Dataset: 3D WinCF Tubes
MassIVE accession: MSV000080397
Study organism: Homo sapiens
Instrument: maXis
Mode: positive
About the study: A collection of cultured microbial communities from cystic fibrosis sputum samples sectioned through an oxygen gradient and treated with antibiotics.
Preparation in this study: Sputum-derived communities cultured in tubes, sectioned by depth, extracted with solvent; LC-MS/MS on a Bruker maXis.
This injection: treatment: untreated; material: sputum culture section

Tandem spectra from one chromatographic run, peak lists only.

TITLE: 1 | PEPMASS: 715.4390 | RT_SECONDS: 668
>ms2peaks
mz 111.1153; i 16
mz 144.1376; i 13
mz 184.0692; i 27
mz 206.1156; i 12
mz 253.0713; i 29
mz 545.3864; i 12
mz 551.6202; i 14
mz 555.4084; i 13
mz 575.4942; i 16
mz 577.5173; i 28
mz 645.3572; i 13
mz 647.4486; i 100
mz 648.4583; i 36
mz 649.4611; i 24

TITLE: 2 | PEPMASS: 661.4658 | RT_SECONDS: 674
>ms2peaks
mz 153.0521; i 9
mz 189.0498; i 8
mz 226.0793; i 9
mz 251.1324; i 9
mz 265.0681; i 9
mz 266.2540; i 8
mz 304.1967; i 8
mz 477.3224; i 11
mz 478.3245; i 19
mz 549.3411; i 23
mz 551.3415; i 12
mz 658.5182; i 9
mz 658.5776; i 8
mz 661.4681; i 100

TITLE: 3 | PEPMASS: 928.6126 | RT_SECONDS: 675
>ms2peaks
mz 124.0822; i 15
mz 200.1211; i 10
mz 201.1066; i 10
mz 204.1258; i 11
mz 226.9489; i 14
mz 390.1928; i 16
mz 391.1923; i 21
mz 392.2000; i 11
mz 409.2050; i 9
mz 564.3650; i 9
mz 756.4575; i 14
mz 868.5861; i 15
mz 925.9603; i 9
mz 928.6096; i 100

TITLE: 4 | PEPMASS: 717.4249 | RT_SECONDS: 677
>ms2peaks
mz 94.0691; i 12
mz 151.1077; i 22
mz 184.0741; i 35
mz 288.1323; i 12
mz 497.2791; i 100
mz 498.2821; i 56
mz 499.2811; i 14
mz 547.3376; i 12
mz 575.5109; i 12
mz 577.5110; i 26
mz 578.5124; i 31
mz 588.5414; i 17
mz 647.4517; i 13
mz 717.4324; i 23

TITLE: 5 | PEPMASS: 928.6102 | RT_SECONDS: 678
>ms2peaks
mz 101.0693; i 8
mz 200.9538; i 8
mz 202.1645; i 8
mz 372.1797; i 11
mz 377.1180; i 9
mz 390.1256; i 9
mz 390.1960; i 15
mz 391.1929; i 27
mz 392.6858; i 9
mz 415.1888; i 9
mz 435.1656; i 8
mz 782.0251; i 10
mz 870.6611; i 8
mz 928.6127; i 100

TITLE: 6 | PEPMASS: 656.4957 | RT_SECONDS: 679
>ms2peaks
mz 133.0630; i 8
mz 179.0674; i 11
mz 179.1010; i 8
mz 197.0797; i 7
mz 207.0596; i 20
mz 225.0736; i 100
mz 226.0770; i 24
mz 324.2581; i 10
mz 337.2009; i 9
mz 477.3092; i 13
mz 525.0287; i 8
mz 588.5352; i 14
mz 589.5393; i 7
mz 656.4864; i 41

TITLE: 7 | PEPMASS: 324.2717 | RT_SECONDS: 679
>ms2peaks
mz 99.0104; i 17
mz 112.0148; i 26
mz 126.0292; i 12
mz 132.9874; i 15
mz 140.0455; i 13
mz 168.0810; i 11
mz 177.1165; i 12
mz 196.1147; i 12
mz 199.0930; i 14
mz 213.0946; i 12
mz 215.1016; i 12
mz 241.1370; i 13
mz 264.1203; i 12
mz 324.2716; i 100

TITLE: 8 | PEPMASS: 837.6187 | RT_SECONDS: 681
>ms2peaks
mz 277.1018; i 10
mz 295.1171; i 25
mz 300.1591; i 8
mz 318.1680; i 7
mz 346.1639; i 47
mz 347.1686; i 19
mz 364.1764; i 100
mz 365.1741; i 21
mz 382.1758; i 8
mz 476.2971; i 23
mz 780.5587; i 11
mz 833.5336; i 11
mz 834.5472; i 10
mz 835.5480; i 12

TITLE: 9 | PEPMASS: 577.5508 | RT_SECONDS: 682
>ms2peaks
mz 109.1204; i 10
mz 162.0734; i 9
mz 176.0896; i 10
mz 203.1503; i 10
mz 228.2711; i 12
mz 264.3164; i 10
mz 278.3055; i 11
mz 295.2406; i 10
mz 336.0469; i 9
mz 364.1330; i 11
mz 515.5051; i 12
mz 522.6771; i 10
mz 575.5316; i 33
mz 577.5498; i 100

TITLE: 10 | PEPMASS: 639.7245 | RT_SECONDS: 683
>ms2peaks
mz 101.1084; i 13
mz 131.8862; i 13
mz 141.1071; i 24
mz 151.1279; i 30
mz 179.1336; i 27
mz 189.1285; i 32
mz 193.1170; i 19
mz 207.1420; i 29
mz 211.1360; i 22
mz 218.2086; i 13
mz 225.1578; i 100
mz 226.1666; i 22
mz 229.1549; i 12
mz 264.2177; i 22

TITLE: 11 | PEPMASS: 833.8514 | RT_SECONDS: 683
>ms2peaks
mz 277.2106; i 21
mz 295.2278; i 31
mz 318.2888; i 20
mz 329.2897; i 15
mz 346.2939; i 100
mz 347.2909; i 16
mz 364.3109; i 99
mz 365.3132; i 15
mz 476.4780; i 34
mz 661.7202; i 13
mz 830.8953; i 52
mz 831.9008; i 20
mz 831.9941; i 12
mz 833.8459; i 42

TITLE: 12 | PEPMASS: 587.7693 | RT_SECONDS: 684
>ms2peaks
mz 105.1058; i 15
mz 171.0206; i 15
mz 229.2531; i 18
mz 245.2525; i 17
mz 320.2997; i 13
mz 333.3067; i 15
mz 499.3965; i 14
mz 520.5746; i 13
mz 523.2591; i 13
mz 525.1756; i 20
mz 530.6849; i 13
mz 546.6321; i 14
mz 585.8132; i 13
mz 587.7700; i 100

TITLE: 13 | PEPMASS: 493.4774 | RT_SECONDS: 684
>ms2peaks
mz 117.9677; i 6
mz 140.9291; i 7
mz 223.8118; i 6
mz 226.9845; i 5
mz 264.3166; i 7
mz 269.1824; i 33
mz 270.1905; i 8
mz 283.1055; i 5
mz 381.3301; i 76
mz 382.3361; i 25
mz 383.3415; i 8
mz 486.4054; i 6
mz 491.4563; i 6
mz 493.4781; i 100

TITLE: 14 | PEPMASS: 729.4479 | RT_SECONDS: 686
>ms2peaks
mz 184.0731; i 23
mz 207.0678; i 12
mz 225.0757; i 15
mz 400.2264; i 10
mz 543.5009; i 17
mz 601.4363; i 19
mz 615.5020; i 11
mz 658.4937; i 13
mz 661.4617; i 100
mz 662.4663; i 43
mz 663.4737; i 13
mz 667.4875; i 10
mz 725.5529; i 16
mz 727.5041; i 12

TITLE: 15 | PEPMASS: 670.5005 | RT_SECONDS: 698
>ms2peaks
mz 225.0742; i 5
mz 265.1711; i 7
mz 276.1180; i 8
mz 278.1259; i 6
mz 282.2737; i 5
mz 312.2912; i 5
mz 425.3150; i 5
mz 446.2482; i 17
mz 558.3751; i 20
mz 558.4471; i 6
mz 559.3750; i 12
mz 559.4171; i 7
mz 668.5949; i 6
mz 670.5019; i 100

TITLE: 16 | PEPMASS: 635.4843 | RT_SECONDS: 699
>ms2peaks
mz 81.0670; i 13
mz 148.0828; i 12
mz 159.1512; i 13
mz 195.1211; i 16
mz 225.0772; i 22
mz 264.1196; i 23
mz 272.1333; i 13
mz 339.2862; i 14
mz 489.4977; i 13
mz 511.3168; i 16
mz 546.4117; i 12
mz 562.1691; i 14
mz 617.5047; i 19
mz 635.4858; i 100

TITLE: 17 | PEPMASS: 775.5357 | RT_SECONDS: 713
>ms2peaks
mz 86.0939; i 7
mz 105.8752; i 8
mz 124.0809; i 7
mz 184.0714; i 12
mz 197.0735; i 7
mz 218.0922; i 8
mz 219.0641; i 10
mz 264.1016; i 8
mz 265.0717; i 11
mz 276.1205; i 8
mz 336.1646; i 7
mz 376.1668; i 8
mz 552.3319; i 7
mz 775.5357; i 100

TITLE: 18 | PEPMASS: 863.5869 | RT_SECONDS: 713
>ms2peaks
mz 115.0710; i 13
mz 211.1207; i 16
mz 261.8740; i 15
mz 269.1262; i 14
mz 305.1061; i 14
mz 352.1075; i 14
mz 365.1754; i 14
mz 367.1763; i 17
mz 780.6619; i 13
mz 859.6025; i 15
mz 860.6393; i 14
mz 861.5745; i 99
mz 861.6719; i 20
mz 863.5881; i 100

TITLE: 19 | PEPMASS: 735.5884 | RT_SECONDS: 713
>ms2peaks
mz 297.1447; i 17
mz 345.1904; i 17
mz 363.2654; i 17
mz 391.2579; i 100
mz 392.2636; i 50
mz 409.2741; i 46
mz 493.4003; i 17
mz 521.3929; i 50
mz 522.4005; i 15
mz 577.4571; i 29
mz 623.4600; i 14
mz 651.5272; i 27
mz 653.5281; i 14
mz 735.5985; i 36

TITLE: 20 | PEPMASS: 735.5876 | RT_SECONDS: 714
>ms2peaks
mz 184.0709; i 17
mz 279.1332; i 15
mz 297.1373; i 14
mz 363.2675; i 12
mz 391.2592; i 100
mz 392.2629; i 32
mz 393.2665; i 27
mz 409.2750; i 24
mz 410.2671; i 16
mz 521.3952; i 36
mz 522.3972; i 16
mz 575.4294; i 11
mz 651.5261; i 19
mz 735.5859; i 17

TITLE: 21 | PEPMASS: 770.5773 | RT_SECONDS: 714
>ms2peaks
mz 107.0832; i 30
mz 184.0720; i 65
mz 245.0807; i 38
mz 267.0819; i 39
mz 279.0886; i 41
mz 279.1203; i 38
mz 283.0837; i 49
mz 307.0831; i 92
mz 317.1387; i 40
mz 325.0894; i 73
mz 335.1454; i 48
mz 381.1563; i 100
mz 437.2171; i 95
mz 627.5388; i 47

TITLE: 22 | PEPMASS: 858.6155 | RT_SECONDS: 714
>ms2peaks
mz 293.1655; i 42
mz 309.0906; i 43
mz 311.1084; i 100
mz 348.1404; i 42
mz 351.1136; i 60
mz 367.1714; i 44
mz 389.1497; i 40
mz 407.1608; i 59
mz 408.1710; i 40
mz 425.1810; i 36
mz 480.1372; i 33
mz 855.6095; i 41
mz 856.5983; i 54
mz 858.6078; i 39

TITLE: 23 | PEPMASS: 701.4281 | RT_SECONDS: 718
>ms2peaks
mz 117.0858; i 18
mz 129.0710; i 15
mz 175.1006; i 16
mz 184.0716; i 94
mz 185.0713; i 24
mz 286.0100; i 14
mz 299.0534; i 16
mz 317.2049; i 14
mz 329.1690; i 14
mz 355.0684; i 34
mz 391.3357; i 14
mz 645.3666; i 100
mz 646.3681; i 68
mz 699.5035; i 17

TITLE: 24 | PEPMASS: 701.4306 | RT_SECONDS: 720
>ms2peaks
mz 184.0712; i 74
mz 215.1567; i 12
mz 231.1965; i 14
mz 285.0093; i 16
mz 330.0897; i 12
mz 355.0943; i 12
mz 520.3719; i 16
mz 576.4939; i 12
mz 632.5094; i 16
mz 634.5350; i 20
mz 645.3644; i 100
mz 646.3693; i 81
mz 647.3685; i 14
mz 648.3693; i 18

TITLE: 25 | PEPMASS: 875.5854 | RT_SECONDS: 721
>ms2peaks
mz 100.1114; i 15
mz 226.9496; i 19
mz 306.0157; i 12
mz 311.1837; i 13
mz 323.1104; i 29
mz 420.1960; i 12
mz 592.3380; i 13
mz 646.4737; i 13
mz 806.5718; i 12
mz 871.6237; i 22
mz 872.6233; i 85
mz 873.6233; i 54
mz 873.7493; i 13
mz 875.5880; i 100

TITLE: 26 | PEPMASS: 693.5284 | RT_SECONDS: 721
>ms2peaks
mz 80.9454; i 24
mz 135.1186; i 18
mz 149.0915; i 17
mz 185.1340; i 16
mz 354.8923; i 17
mz 363.2091; i 19
mz 460.2790; i 16
mz 567.3229; i 36
mz 568.3169; i 16
mz 623.3839; i 26
mz 624.4062; i 27
mz 691.4513; i 17
mz 691.5220; i 18
mz 693.5289; i 100

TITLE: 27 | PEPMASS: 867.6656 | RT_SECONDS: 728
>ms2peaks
mz 287.0925; i 17
mz 305.0996; i 37
mz 323.1113; i 100
mz 324.1141; i 30
mz 341.1223; i 16
mz 360.1396; i 24
mz 362.1626; i 66
mz 379.1737; i 37
mz 380.1712; i 30
mz 381.1714; i 19
mz 397.1867; i 24
mz 436.2346; i 36
mz 509.3126; i 18
mz 865.5792; i 17

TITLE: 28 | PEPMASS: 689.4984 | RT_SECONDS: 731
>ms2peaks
mz 161.0611; i 8
mz 195.0999; i 8
mz 240.0632; i 8
mz 266.1829; i 7
mz 283.2613; i 8
mz 311.2934; i 7
mz 344.3451; i 8
mz 465.2473; i 16
mz 466.2404; i 8
mz 550.4833; i 8
mz 575.5372; i 7
mz 577.3736; i 31
mz 578.3746; i 8
mz 689.4995; i 100

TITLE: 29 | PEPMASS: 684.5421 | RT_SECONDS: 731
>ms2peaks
mz 113.0181; i 13
mz 139.0384; i 14
mz 149.0571; i 20
mz 150.0593; i 17
mz 177.0526; i 18
mz 221.0466; i 37
mz 239.0548; i 100
mz 240.0598; i 16
mz 258.0854; i 11
mz 295.1158; i 12
mz 341.0222; i 11
mz 351.1764; i 15
mz 425.2529; i 12
mz 682.2932; i 12

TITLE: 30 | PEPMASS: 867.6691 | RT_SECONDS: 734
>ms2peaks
mz 101.0682; i 25
mz 277.1117; i 29
mz 323.1137; i 100
mz 324.1147; i 27
mz 341.1333; i 22
mz 360.1481; i 34
mz 362.1625; i 63
mz 379.1748; i 66
mz 380.1725; i 46
mz 397.1868; i 30
mz 434.2278; i 26
mz 436.2316; i 36
mz 509.3136; i 37
mz 510.3130; i 23

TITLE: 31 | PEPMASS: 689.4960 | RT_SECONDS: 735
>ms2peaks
mz 107.0872; i 2
mz 132.0331; i 2
mz 151.0834; i 2
mz 226.9504; i 4
mz 239.0563; i 4
mz 241.0731; i 4
mz 360.2113; i 2
mz 465.2455; i 7
mz 466.2535; i 4
mz 577.3715; i 21
mz 578.3723; i 9
mz 579.3856; i 5
mz 580.3798; i 2
mz 689.4990; i 100

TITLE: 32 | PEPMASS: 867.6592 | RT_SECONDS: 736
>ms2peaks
mz 101.0690; i 19
mz 305.1038; i 21
mz 323.1097; i 100
mz 362.1585; i 31
mz 378.1520; i 18
mz 379.1750; i 22
mz 380.1693; i 38
mz 381.1664; i 19
mz 397.1932; i 16
mz 436.2355; i 31
mz 437.2337; i 15
mz 476.2419; i 14
mz 509.3076; i 21
mz 865.6094; i 16

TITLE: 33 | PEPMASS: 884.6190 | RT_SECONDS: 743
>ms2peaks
mz 115.0810; i 12
mz 180.0728; i 12
mz 217.1053; i 11
mz 297.1011; i 11
mz 356.1406; i 12
mz 374.1598; i 15
mz 392.1695; i 16
mz 529.0342; i 12
mz 760.4816; i 15
mz 822.6385; i 13
mz 824.6427; i 16
mz 828.6359; i 12
mz 869.6826; i 12
mz 884.6195; i 100

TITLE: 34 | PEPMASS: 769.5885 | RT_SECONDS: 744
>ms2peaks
mz 101.0676; i 27
mz 195.0961; i 29
mz 278.1369; i 29
mz 279.0861; i 43
mz 294.1285; i 27
mz 322.1287; i 100
mz 335.2135; i 26
mz 392.2887; i 25
mz 396.1951; i 28
mz 554.4017; i 28
mz 555.4354; i 27
mz 627.5264; i 29
mz 723.4861; i 26
mz 725.4941; i 28

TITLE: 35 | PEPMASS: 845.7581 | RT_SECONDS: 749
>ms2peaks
mz 279.1526; i 21
mz 281.1435; i 16
mz 448.0930; i 18
mz 575.6106; i 24
mz 780.6813; i 37
mz 783.7111; i 16
mz 784.7169; i 28
mz 785.7202; i 17
mz 786.7936; i 22
mz 789.6885; i 16
mz 841.7228; i 26
mz 842.7877; i 35
mz 843.7455; i 71
mz 845.7563; i 100

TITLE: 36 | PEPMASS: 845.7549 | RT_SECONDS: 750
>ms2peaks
mz 80.9556; i 12
mz 236.1441; i 12
mz 457.2061; i 13
mz 661.7151; i 12
mz 730.6799; i 11
mz 762.7444; i 13
mz 780.6826; i 18
mz 781.6875; i 16
mz 783.7002; i 13
mz 786.7388; i 11
mz 841.7891; i 12
mz 842.7924; i 25
mz 843.7479; i 50
mz 845.7540; i 100

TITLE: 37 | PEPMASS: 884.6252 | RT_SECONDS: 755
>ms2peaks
mz 194.1155; i 8
mz 218.8532; i 6
mz 307.0866; i 10
mz 327.0895; i 6
mz 330.1778; i 7
mz 374.1628; i 9
mz 375.1650; i 10
mz 429.9667; i 7
mz 449.2482; i 7
mz 812.5114; i 7
mz 822.6512; i 9
mz 824.6053; i 6
mz 824.6539; i 7
mz 884.6259; i 100

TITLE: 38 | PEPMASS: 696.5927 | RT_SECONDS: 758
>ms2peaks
mz 130.1138; i 12
mz 132.0280; i 8
mz 184.1118; i 8
mz 199.1266; i 9
mz 209.1327; i 9
mz 253.1122; i 19
mz 323.3004; i 10
mz 325.2551; i 9
mz 435.9702; i 9
mz 560.5980; i 100
mz 561.5972; i 45
mz 597.5835; i 8
mz 694.6281; i 10
mz 694.7446; i 16

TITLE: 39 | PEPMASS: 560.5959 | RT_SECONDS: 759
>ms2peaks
mz 104.0248; i 3
mz 133.1013; i 4
mz 216.9580; i 5
mz 227.2681; i 5
mz 383.0771; i 3
mz 414.2913; i 4
mz 428.5091; i 4
mz 433.3333; i 5
mz 439.4298; i 4
mz 478.4758; i 3
mz 501.4804; i 4
mz 517.5540; i 3
mz 558.6045; i 4
mz 560.5936; i 100

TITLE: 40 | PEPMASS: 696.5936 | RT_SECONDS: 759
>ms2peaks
mz 181.0750; i 6
mz 246.2641; i 5
mz 253.1119; i 12
mz 271.1263; i 5
mz 294.2124; i 5
mz 437.4026; i 6
mz 521.5235; i 5
mz 559.0280; i 6
mz 560.5948; i 100
mz 560.6794; i 7
mz 561.5965; i 23
mz 562.5847; i 9
mz 693.6345; i 6
mz 694.7578; i 12

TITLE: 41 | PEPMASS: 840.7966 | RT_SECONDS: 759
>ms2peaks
mz 174.0637; i 12
mz 207.1336; i 14
mz 235.1365; i 18
mz 279.1322; i 94
mz 280.1349; i 12
mz 297.1448; i 100
mz 298.1510; i 26
mz 336.1967; i 12
mz 391.2745; i 18
mz 409.2891; i 14
mz 560.5980; i 20
mz 651.5997; i 13
mz 780.6895; i 12
mz 785.7419; i 13

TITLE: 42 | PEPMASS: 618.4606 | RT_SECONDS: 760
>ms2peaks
mz 82.9392; i 12
mz 87.0443; i 12
mz 142.1278; i 12
mz 221.9538; i 12
mz 244.0966; i 13
mz 262.2493; i 12
mz 413.2953; i 11
mz 560.5009; i 100
mz 560.5776; i 14
mz 561.5049; i 32
mz 562.5147; i 22
mz 615.5187; i 17
mz 615.6492; i 11
mz 616.6210; i 13

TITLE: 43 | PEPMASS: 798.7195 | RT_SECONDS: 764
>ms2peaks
mz 118.1060; i 9
mz 177.1884; i 10
mz 181.0795; i 20
mz 190.0555; i 15
mz 216.9668; i 10
mz 235.0999; i 11
mz 239.1008; i 9
mz 505.0349; i 10
mz 560.5967; i 25
mz 561.6013; i 18
mz 602.6945; i 29
mz 658.6743; i 10
mz 686.5659; i 17
mz 798.7187; i 100

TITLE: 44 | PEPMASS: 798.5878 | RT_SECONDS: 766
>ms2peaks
mz 115.0881; i 6
mz 125.0028; i 6
mz 149.0528; i 6
mz 162.9715; i 7
mz 184.1432; i 7
mz 253.0689; i 8
mz 380.3732; i 5
mz 440.2956; i 6
mz 560.5018; i 18
mz 562.5041; i 6
mz 602.5918; i 5
mz 686.4578; i 8
mz 795.5225; i 7
mz 798.5898; i 100

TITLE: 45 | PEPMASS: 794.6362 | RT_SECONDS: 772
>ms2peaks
mz 110.0668; i 24
mz 150.0935; i 20
mz 181.0492; i 35
mz 253.0699; i 20
mz 256.1330; i 19
mz 258.1490; i 36
mz 302.1359; i 45
mz 348.1442; i 100
mz 349.1478; i 36
mz 404.2084; i 34
mz 560.5012; i 21
mz 561.4994; i 16
mz 666.4869; i 18
mz 725.5536; i 18

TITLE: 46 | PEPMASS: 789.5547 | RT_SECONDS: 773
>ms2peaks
mz 109.0730; i 15
mz 110.0685; i 18
mz 181.0478; i 32
mz 184.0731; i 64
mz 205.0849; i 15
mz 258.1453; i 17
mz 279.0839; i 25
mz 297.0936; i 18
mz 302.1393; i 34
mz 348.1469; i 32
mz 353.1567; i 16
mz 651.5320; i 15
mz 745.4774; i 20
mz 789.5505; i 100

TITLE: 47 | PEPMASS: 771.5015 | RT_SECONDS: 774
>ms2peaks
mz 112.0838; i 15
mz 184.0708; i 16
mz 190.1367; i 16
mz 241.0667; i 15
mz 253.0677; i 21
mz 313.2747; i 15
mz 424.2644; i 16
mz 457.3000; i 22
mz 639.4875; i 14
mz 703.5103; i 100
mz 703.5821; i 20
mz 704.5153; i 51
mz 705.5126; i 24
mz 717.0362; i 14

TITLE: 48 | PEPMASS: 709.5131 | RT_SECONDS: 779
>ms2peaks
mz 495.2696; i 50
mz 496.2710; i 35
mz 498.2764; i 13
mz 551.3252; i 100
mz 552.3317; i 40
mz 553.3339; i 21
mz 607.3922; i 86
mz 608.3982; i 28
mz 663.4567; i 82
mz 664.4619; i 40
mz 665.4533; i 19
mz 705.5132; i 23
mz 706.5112; i 30
mz 707.4456; i 14

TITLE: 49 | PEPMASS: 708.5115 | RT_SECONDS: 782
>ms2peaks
mz 184.0719; i 10
mz 439.1963; i 12
mz 495.2663; i 44
mz 496.2712; i 20
mz 551.3265; i 68
mz 552.3309; i 56
mz 553.3372; i 13
mz 607.3904; i 100
mz 608.3895; i 61
mz 663.4550; i 62
mz 664.4576; i 45
mz 665.4626; i 19
mz 704.5183; i 12
mz 708.5074; i 10

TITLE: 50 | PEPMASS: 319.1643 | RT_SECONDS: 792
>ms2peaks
mz 95.0585; i 8
mz 154.0882; i 8
mz 212.1011; i 17
mz 213.1136; i 41
mz 221.0963; i 8
mz 237.1123; i 19
mz 238.1180; i 8
mz 240.0967; i 8
mz 251.0646; i 9
mz 262.1145; i 9
mz 278.1402; i 27
mz 279.1457; i 9
mz 305.9063; i 10
mz 319.1635; i 100
